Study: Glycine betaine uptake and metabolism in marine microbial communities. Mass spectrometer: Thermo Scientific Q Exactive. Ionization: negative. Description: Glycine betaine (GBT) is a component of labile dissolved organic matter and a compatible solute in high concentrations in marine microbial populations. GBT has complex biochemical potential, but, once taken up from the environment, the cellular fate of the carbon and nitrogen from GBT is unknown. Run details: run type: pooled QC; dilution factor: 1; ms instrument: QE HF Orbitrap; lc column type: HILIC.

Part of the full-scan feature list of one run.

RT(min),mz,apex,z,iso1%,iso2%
18.58,134.0350,5.5e5,-,-,-
18.58,133.0510,5.4e5,-,-,-
18.58,130.0400,4.8e5,-,-,-
18.59,61.0005,1.4e6,-,-,-
18.60,60.8694,1.2e6,-,-,-
18.61,61.0174,1.3e6,-,-,-
18.61,65.0133,1.0e6,-,-,-
18.61,92.0242,7.0e5,-,-,-
18.61,66.0085,7.0e5,-,-,-
18.61,148.0507,5.7e5,-,-,-
18.63,90.9702,1.2e6,-,-,-
18.63,61.0362,4.5e5,-,-,-
18.64,61.0011,8.5e5,-,-,-
18.66,61.0167,2.6e6,-,-,-
18.66,61.1147,1.4e6,-,-,-
18.66,60.9832,1.3e6,-,-,-
18.67,60.8695,1.3e6,-,-,-
18.70,107.0352,2.9e6,-,-,-
18.70,109.0396,2.8e6,-,-,-
18.70,83.0239,2.5e6,-,-,-
18.70,74.9926,2.2e6,-,-,-
18.70,91.0290,1.3e6,-,-,-
18.70,145.0510,1.3e6,-,-,-
18.70,65.0133,1.1e6,-,-,-
18.70,68.0130,1.0e6,-,-,-
18.70,92.0242,9.7e5,-,-,-
18.70,148.0507,8.8e5,-,-,-
18.70,122.0349,8.8e5,-,-,-
18.70,163.0617,8.5e5,-,-,-
18.70,136.0506,8.3e5,-,-,-
18.70,105.0447,7.4e5,-,-,-
18.70,134.0350,7.1e5,-,-,-
18.70,107.0239,5.9e5,-,-,-
18.70,82.0398,5.8e5,-,-,-
18.70,121.0509,5.3e5,-,-,-
18.70,150.0664,5.3e5,-,-,-
18.70,159.0668,4.9e5,-,-,-
18.70,95.0239,4.9e5,-,-,-
18.70,124.0506,4.7e5,-,-,-
18.70,110.0348,4.6e5,-,-,-
18.72,66.0085,7.5e5,-,-,-
18.72,82.0286,7.4e5,-,-,-
18.72,60.9830,1.4e6,-,-,-
18.73,132.0557,1.8e6,-,-,-
18.73,131.0353,7.3e5,-,-,-
18.73,120.0556,6.2e5,-,-,-
18.73,171.0668,5.5e5,-,-,-
18.73,175.0618,5.4e5,-,-,-
18.74,132.9833,4.9e5,-,-,-
18.75,145.0510,8.0e5,-,-,-
18.76,60.9828,1.5e6,-,-,-
18.76,90.9702,1.1e6,-,-,-
18.77,60.9672,1.9e6,-,-,-
18.77,107.0352,3.0e6,-,-,-
18.77,145.0510,9.2e5,-,-,-
18.77,131.0353,8.3e5,-,-,-
18.77,121.0509,7.4e5,-,-,-
18.77,120.0556,6.9e5,-,-,-
18.77,122.0349,6.9e5,-,-,-
18.77,157.0512,6.5e5,-,-,-
18.77,148.0507,6.3e5,-,-,-
18.77,130.0400,6.2e5,-,-,-
18.77,118.0400,6.0e5,-,-,-
18.77,159.0668,5.2e5,-,-,-
18.77,134.0350,4.7e5,-,-,-
18.78,61.0166,2.8e6,-,-,-
18.78,61.0015,1.1e6,-,-,-
18.79,68.0130,1.0e6,-,-,-
18.79,65.0133,8.9e5,-,-,-
18.79,92.0242,5.8e5,-,-,-
18.80,60.9829,1.1e6,-,-,-
18.81,60.8695,8.9e5,-,-,-
18.84,60.0079,2.7e6,-,-,-
18.84,61.0166,2.9e6,-,-,-
18.85,60.9833,1.3e6,-,-,-
18.85,145.0511,8.4e5,-,-,-
18.85,118.0399,6.1e5,-,-,-
18.85,131.0353,5.8e5,-,-,-
18.85,157.0511,4.9e5,-,-,-
18.85,61.0174,1.8e6,-,-,-
18.86,60.9831,1.2e6,-,-,-
18.87,60.9825,8.8e5,-,-,-
18.88,60.8691,9.7e5,-,-,-
18.89,60.9668,2.1e6,-,-,-
18.89,61.0009,1.4e6,-,-,-
18.89,61.0174,8.5e5,-,-,-
18.89,61.0005,1.4e6,-,-,-
18.91,61.1153,4.9e5,-,-,-
18.92,60.9832,1.4e6,-,-,-
18.93,61.1146,1.4e6,-,-,-
18.93,60.8694,1.4e6,-,-,-
18.93,65.0133,9.7e5,-,-,-
18.94,107.0352,2.5e6,-,-,-
18.94,132.0557,1.4e6,-,-,-
18.94,145.0510,1.2e6,-,-,-
18.94,148.0507,9.4e5,-,-,-
18.94,122.0349,8.6e5,-,-,-
18.94,131.0353,8.2e5,-,-,-
18.94,163.0616,8.1e5,-,-,-
18.94,130.0400,7.9e5,-,-,-
18.94,92.0242,7.5e5,-,-,-
18.94,134.0350,7.4e5,-,-,-
18.94,136.0506,6.9e5,-,-,-
18.94,121.0509,6.7e5,-,-,-
18.94,133.0509,5.9e5,-,-,-
18.94,171.0669,5.9e5,-,-,-
18.94,118.0400,5.7e5,-,-,-
18.94,159.0668,5.4e5,-,-,-
18.94,90.0086,5.1e5,-,-,-
18.94,189.0776,4.8e5,-,-,-
18.94,95.0239,4.7e5,-,-,-
18.94,175.0618,4.6e5,-,-,-
18.95,83.0239,2.2e6,-,-,-
18.95,68.0130,1.0e6,-,-,-
18.95,66.0085,6.2e5,-,-,-
18.95,107.0239,4.5e5,-,-,-
18.99,60.9831,1.4e6,-,-,-
19.00,61.1147,1.6e6,-,-,-
19.00,60.8694,1.6e6,-,-,-
19.00,61.0005,1.4e6,-,-,-
19.01,109.0396,2.4e6,-,-,-
19.01,83.0239,2.2e6,-,-,-
19.01,107.0352,1.9e6,-,-,-
19.01,132.0557,1.1e6,-,-,-
19.01,145.0510,1.0e6,-,-,-
19.01,91.0290,9.6e5,-,-,-
19.01,68.0130,8.5e5,-,-,-
19.01,82.0286,7.5e5,-,-,-
19.01,92.0242,7.2e5,-,-,-
19.01,136.0506,5.7e5,-,-,-
19.01,122.0349,5.6e5,-,-,-
19.01,163.0617,5.2e5,-,-,-
19.01,120.0556,5.2e5,-,-,-
19.01,134.0350,4.7e5,-,-,-
19.01,60.9673,2.1e6,-,-,-
19.01,157.0512,4.9e5,-,-,-
19.03,109.0396,1.6e6,-,-,-
19.03,61.0008,1.1e6,-,-,-
19.03,92.0242,5.3e5,-,-,-
19.03,68.0130,7.8e5,-,-,-
19.03,82.0286,4.6e5,-,-,-
19.04,90.9702,1.1e6,-,-,-
19.04,60.9828,1.2e6,-,-,-
19.05,61.0172,2.4e6,-,-,-
19.06,145.0510,1.1e6,-,-,-
19.06,132.0557,1.0e6,-,-,-
19.06,92.0243,6.7e5,-,-,-
19.06,136.0506,6.0e5,-,-,-
19.06,122.0348,5.4e5,-,-,-
19.07,60.8693,1.2e6,-,-,-
19.07,60.9831,1.3e6,-,-,-
19.08,60.9664,2.2e6,-,-,-
19.08,60.8694,7.5e5,-,-,-
19.09,61.0168,2.6e6,-,-,-
19.09,109.0396,2.0e6,-,-,-
19.09,60.9674,1.3e6,-,-,-
19.09,82.0286,5.9e5,-,-,-
19.09,107.0352,2.1e6,-,-,-
19.10,163.0617,5.3e5,-,-,-
19.10,118.0400,5.1e5,-,-,-
19.11,60.8695,7.3e5,-,-,-
19.12,74.9926,1.9e6,-,-,-
19.12,61.0168,2.0e6,-,-,-
19.13,61.0006,1.4e6,-,-,-
19.13,90.9702,1.1e6,-,-,-
19.13,82.0286,4.6e5,-,-,-
19.14,60.9668,2.0e6,-,-,-
19.14,60.9832,1.3e6,-,-,-
19.15,61.0167,2.5e6,-,-,-
19.15,60.8695,9.5e5,-,-,-
19.16,107.0352,1.7e6,-,-,-
19.16,91.0290,9.5e5,-,-,-
19.16,145.0510,7.4e5,-,-,-
19.16,122.0349,5.4e5,-,-,-
19.16,131.0353,5.3e5,-,-,-
19.16,163.0617,5.0e5,-,-,-
19.16,157.0512,4.5e5,-,-,-
19.17,61.0173,2.3e6,-,-,-
19.17,60.0079,2.6e6,-,-,-
19.17,60.9831,1.4e6,-,-,-
19.18,74.9926,2.0e6,-,-,-
19.18,90.9702,1.1e6,-,-,-
19.20,61.0167,3.0e6,-,-,-
19.20,132.0557,1.2e6,-,-,-
19.20,68.0130,8.8e5,-,-,-
19.20,148.0507,6.5e5,-,-,-
19.21,60.9831,1.3e6,-,-,-
19.21,136.0506,6.2e5,-,-,-
19.21,61.1146,1.1e6,-,-,-
19.21,60.8694,1.1e6,-,-,-
19.23,60.0079,2.3e6,-,-,-
19.25,65.0133,7.1e5,-,-,-
19.25,115.0753,4.6e5,-,-,-
19.26,60.8694,1.0e6,-,-,-
19.26,60.9475,6.2e5,-,-,-
19.27,61.0004,1.3e6,-,-,-
19.27,60.9673,1.2e6,-,-,-
19.28,107.0352,1.2e6,-,-,-
19.28,145.0510,7.1e5,-,-,-
19.29,60.8694,1.0e6,-,-,-
19.30,61.0008,1.3e6,-,-,-
19.31,107.0352,1.3e6,-,-,-
19.31,60.9830,1.3e6,-,-,-
19.31,60.9675,8.2e5,-,-,-
19.31,65.0133,6.9e5,-,-,-
19.31,68.0130,6.8e5,-,-,-
19.31,145.0511,5.9e5,-,-,-
19.31,92.0242,5.1e5,-,-,-
19.32,61.0175,2.0e6,-,-,-
19.33,90.9702,1.2e6,-,-,-
19.37,145.0510,5.9e5,-,-,-
19.37,132.0557,1.2e6,-,-,-
19.37,120.0557,6.2e5,-,-,-
19.37,131.0353,5.5e5,-,-,-
19.37,130.0401,5.0e5,-,-,-
19.37,105.0447,4.7e5,-,-,-
19.38,61.0175,1.2e6,-,-,-
19.40,61.1146,9.9e5,-,-,-
19.40,60.8695,9.3e5,-,-,-
19.40,60.9830,1.5e6,-,-,-
19.41,65.0133,7.2e5,-,-,-
19.41,148.0507,5.9e5,-,-,-
19.41,122.0349,4.6e5,-,-,-
19.42,132.9833,5.0e5,-,-,-
19.44,61.0004,1.5e6,-,-,-
19.44,60.8692,1.0e6,-,-,-
19.45,163.0617,5.8e5,-,-,-
19.46,131.0354,5.9e5,-,-,-
19.49,82.0286,8.1e5,-,-,-
19.49,66.0085,5.3e5,-,-,-
19.49,120.0557,5.2e5,-,-,-
19.50,109.0396,2.0e6,-,-,-
19.50,83.0239,2.0e6,-,-,-
19.50,107.0351,1.8e6,-,-,-
19.50,61.1146,1.1e6,-,-,-
19.50,132.0557,1.1e6,-,-,-
19.50,91.0290,9.5e5,-,-,-
19.50,65.0133,9.4e5,-,-,-
19.50,145.0510,8.7e5,-,-,-
19.50,68.0130,8.3e5,-,-,-
19.50,136.0506,6.6e5,-,-,-
19.50,92.0242,6.4e5,-,-,-
19.50,148.0507,5.8e5,-,-,-
19.50,122.0349,5.2e5,-,-,-
19.51,61.0173,2.9e6,-,-,-
19.51,60.9672,2.8e6,-,-,-
19.51,60.9829,1.2e6,-,-,-
19.52,60.0079,2.7e6,-,-,-
19.53,60.9831,1.5e6,-,-,-
19.55,145.0510,1.2e6,-,-,-
19.55,132.0557,1.1e6,-,-,-
19.55,91.0290,8.9e5,-,-,-
19.55,68.0130,8.2e5,-,-,-
19.55,136.0506,7.2e5,-,-,-
19.55,122.0349,7.1e5,-,-,-
19.55,65.0133,6.6e5,-,-,-
19.55,131.0353,6.6e5,-,-,-
19.55,148.0507,6.0e5,-,-,-
19.55,120.0556,5.9e5,-,-,-
19.55,134.0351,5.8e5,-,-,-
19.55,163.0617,5.7e5,-,-,-
19.55,92.0242,4.6e5,-,-,-
19.55,61.0004,1.4e6,-,-,-
19.59,60.9830,1.3e6,-,-,-
19.59,74.9926,2.3e6,-,-,-
19.62,60.9834,1.1e6,-,-,-
19.63,61.1146,1.3e6,-,-,-
19.63,60.8695,1.2e6,-,-,-
19.64,61.0173,1.5e6,-,-,-
19.65,61.0167,2.6e6,-,-,-
19.65,60.9666,2.1e6,-,-,-
19.65,132.9833,5.4e5,-,-,-
19.69,60.9830,1.3e6,-,-,-
19.70,61.0004,1.3e6,-,-,-
19.71,61.1146,1.2e6,-,-,-
19.71,60.8695,1.1e6,-,-,-
19.71,61.0167,2.8e6,-,-,-
19.71,60.9665,2.6e6,-,-,-
19.72,66.0085,6.4e5,-,-,-
19.72,95.0239,4.7e5,-,-,-
19.72,61.0172,2.9e6,-,-,-
19.74,60.9831,1.4e6,-,-,-
19.75,60.9669,2.2e6,-,-,-
19.76,90.9702,1.2e6,-,-,-
19.77,107.0352,2.2e6,-,-,-
19.77,132.0557,1.4e6,-,-,-
19.77,145.0511,1.2e6,-,-,-
19.77,60.8696,9.1e5,-,-,-
19.77,136.0507,8.5e5,-,-,-
19.77,148.0508,8.0e5,-,-,-
19.77,122.0349,7.7e5,-,-,-
19.77,163.0618,7.7e5,-,-,-
19.77,134.0350,7.1e5,-,-,-
19.77,131.0354,7.0e5,-,-,-
19.77,130.0401,6.7e5,-,-,-
19.77,120.0556,6.6e5,-,-,-
19.77,105.0447,5.6e5,-,-,-
19.77,121.0509,5.2e5,-,-,-
19.77,118.0400,5.2e5,-,-,-
19.77,95.0239,5.1e5,-,-,-
19.77,157.0512,5.0e5,-,-,-
19.77,150.0665,4.9e5,-,-,-
19.77,159.0669,4.8e5,-,-,-
19.79,90.9702,1.3e6,-,-,-
19.80,60.9831,1.5e6,-,-,-
19.83,60.9832,1.3e6,-,-,-
19.83,90.9702,1.3e6,-,-,-
19.84,61.0166,2.6e6,-,-,-
19.84,60.9666,2.3e6,-,-,-
19.85,61.0171,2.9e6,-,-,-
19.85,60.9671,2.5e6,-,-,-
19.86,60.9830,1.4e6,-,-,-
19.87,60.8691,9.3e5,-,-,-
19.87,83.0239,2.0e6,-,-,-
19.87,65.0133,9.2e5,-,-,-
19.87,91.0290,8.2e5,-,-,-
19.87,68.0130,7.7e5,-,-,-
19.87,92.0242,6.0e5,-,-,-
19.87,136.0507,5.2e5,-,-,-
19.87,122.0349,5.1e5,-,-,-
19.88,82.0286,6.7e5,-,-,-
19.89,109.0396,1.9e6,-,-,-
19.90,120.0556,4.6e5,-,-,-
19.90,61.0016,7.4e5,-,-,-
19.93,61.1145,1.2e6,-,-,-
19.93,60.8696,1.1e6,-,-,-
19.93,61.0005,1.4e6,-,-,-
19.94,60.9831,1.3e6,-,-,-
19.96,61.0010,1.0e6,-,-,-
19.97,61.0171,2.1e6,-,-,-
19.97,60.9672,1.5e6,-,-,-
19.99,60.9835,1.1e6,-,-,-
20.00,61.0011,8.8e5,-,-,-
20.01,60.8695,8.6e5,-,-,-
20.01,109.0396,2.6e6,-,-,-
20.01,107.0352,2.2e6,-,-,-
20.01,68.0130,1.6e6,-,-,-
20.01,91.0290,1.4e6,-,-,-
20.01,65.0133,1.2e6,-,-,-
20.01,145.0510,1.1e6,-,-,-
20.01,136.0506,1.0e6,-,-,-
20.01,92.0242,9.5e5,-,-,-
20.01,66.0085,9.4e5,-,-,-
20.01,148.0507,9.1e5,-,-,-
20.01,122.0346,8.4e5,-,-,-
20.01,82.0286,7.4e5,-,-,-
20.01,163.0616,6.6e5,-,-,-
20.01,134.0350,6.4e5,-,-,-
20.01,131.0353,6.0e5,-,-,-
20.01,107.0239,5.9e5,-,-,-
20.01,82.0398,5.7e5,-,-,-
20.01,95.0239,5.3e5,-,-,-
20.01,65.9972,5.3e5,-,-,-
20.01,105.0446,4.9e5,-,-,-
20.01,123.0553,4.9e5,-,-,-
20.01,86.0236,4.8e5,-,-,-
20.01,150.0664,4.7e5,-,-,-
20.01,81.0446,4.7e5,-,-,-
20.01,97.0395,4.6e5,-,-,-
20.02,60.9830,1.4e6,-,-,-
20.02,90.9702,1.3e6,-,-,-
20.02,175.0618,5.0e5,-,-,-
20.02,130.0400,4.5e5,-,-,-
20.05,61.0005,1.4e6,-,-,-
20.05,132.0557,1.2e6,-,-,-
20.05,60.8694,1.1e6,-,-,-
20.05,131.0353,6.3e5,-,-,-
20.05,157.0512,4.5e5,-,-,-
20.06,83.0239,2.9e6,-,-,-
20.06,109.0396,2.6e6,-,-,-
20.06,107.0352,2.3e6,-,-,-
20.06,60.9831,1.4e6,-,-,-
20.06,145.0510,1.2e6,-,-,-
20.06,65.0133,1.2e6,-,-,-
20.06,68.0130,1.2e6,-,-,-
20.06,148.0507,9.1e5,-,-,-
20.06,122.0349,8.9e5,-,-,-
20.06,136.0506,8.1e5,-,-,-
20.06,134.0350,8.0e5,-,-,-
20.06,61.0019,7.6e5,-,-,-
20.06,66.0085,7.4e5,-,-,-
20.06,82.0286,7.0e5,-,-,-
20.06,163.0617,6.9e5,-,-,-
20.06,105.0446,6.3e5,-,-,-
20.06,95.0239,6.1e5,-,-,-
20.06,107.0240,5.8e5,-,-,-
20.06,110.0349,5.6e5,-,-,-
20.06,123.0553,5.2e5,-,-,-
20.06,108.0191,4.8e5,-,-,-
20.07,60.9671,2.7e6,-,-,-
20.09,61.1146,1.2e6,-,-,-
20.09,118.0400,4.8e5,-,-,-
20.09,60.8695,1.1e6,-,-,-
20.09,61.0173,2.4e6,-,-,-
20.10,93.0082,5.3e5,-,-,-
20.11,60.9826,1.2e6,-,-,-
20.12,60.9833,1.2e6,-,-,-
20.13,74.9926,2.2e6,-,-,-
20.14,61.1149,8.2e5,-,-,-
20.15,132.0557,1.8e6,-,-,-
